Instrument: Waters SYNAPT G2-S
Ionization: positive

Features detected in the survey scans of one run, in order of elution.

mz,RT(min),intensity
101.940,13.78,1.7e3
247.894,13.78,1.7e3
303.884,13.78,1.6e3
411.756,13.78,1.3e3
392.815,13.78,1.2e3
218.867,13.78,9.3e2
246.862,13.78,8.7e2
177.967,13.78,8.3e2
186.957,13.78,8.1e2
196.410,13.78,7.7e2
127.980,13.78,6.3e2
396.792,13.78,5.5e2
187.406,13.78,5.0e2
178.909,13.78,4.5e2
238.937,13.78,4.2e2
185.893,13.78,4.2e2
127.458,13.78,3.7e2
173.870,13.78,3.6e2
325.870,13.78,3.6e2
183.958,13.78,3.6e2
225.907,13.78,3.3e2
348.887,13.78,3.3e2
173.932,13.78,3.3e2
297.874,13.78,2.9e2
269.874,13.78,2.9e2
210.409,13.78,2.8e2
301.889,13.78,2.2e2
196.912,13.86,1.8e3
181.933,13.86,1.8e3
275.888,13.86,1.6e3
234.862,13.86,1.2e3
276.884,13.86,1.1e3
213.923,13.86,1.1e3
172.862,13.86,8.6e2
191.933,13.86,7.3e2
136.462,13.86,6.8e2
150.915,13.86,6.5e2
453.784,13.86,6.4e2
157.962,13.86,4.4e2
174.877,13.86,3.7e2
293.857,13.86,3.7e2
180.425,13.86,3.6e2
335.860,13.86,3.3e2
232.867,13.86,2.9e2
235.871,13.86,2.9e2
169.914,13.86,2.5e2
131.974,13.86,2.4e2
116.928,13.86,2.3e2
228.884,13.86,1.6e2
191.941,13.91,2.2e3
322.890,13.91,9.7e2
385.837,13.91,5.2e2
226.393,13.91,4.9e2
224.909,13.91,4.8e2
425.784,13.91,4.7e2
210.930,13.91,4.4e2
156.966,13.91,4.2e2
205.914,13.91,3.9e2
409.762,13.91,3.7e2
171.420,13.91,3.5e2
295.837,13.91,3.5e2
173.081,13.91,3.3e2
135.945,13.91,2.9e2
250.954,13.99,4.3e2
168.917,13.99,3.1e2
367.825,14.05,6.5e2
133.912,14.05,5.8e2
408.853,14.05,3.2e2
207.932,14.05,2.8e2
310.936,14.05,2.8e2
369.830,14.05,2.3e2
471.787,14.05,2.3e2
102.456,14.05,1.8e2
193.939,14.05,1.5e2
193.424,14.05,1.3e2
153.912,14.13,4.7e2
251.907,14.13,4.3e2
269.918,14.13,2.8e2
261.920,14.13,2.3e2
189.936,14.13,2.2e2
113.952,14.13,1.8e2
199.945,14.13,1.6e2
128.951,14.13,1.6e2
411.758,14.18,5.9e2
149.927,14.18,3.6e2
277.892,14.18,3.3e2
220.926,14.18,2.5e2
173.983,14.24,4.7e2
169.906,14.24,3.3e2
386.839,14.24,1.9e2
361.816,14.24,1.4e2
185.928,14.32,3.2e2
260.891,14.32,2.7e2
335.866,14.32,2.4e2
217.103,14.32,1.1e2
357.845,14.37,4.3e2
138.973,14.37,3.4e2
211.927,14.37,2.6e2
220.936,14.37,1.9e2
231.888,14.37,1.8e2
235.937,14.37,1.4e2
114.067,14.45,3.9e2
414.272,14.51,4.9e2
156.994,14.51,1.9e2
248.883,14.59,1.1e2
229.155,14.70,2.4e2
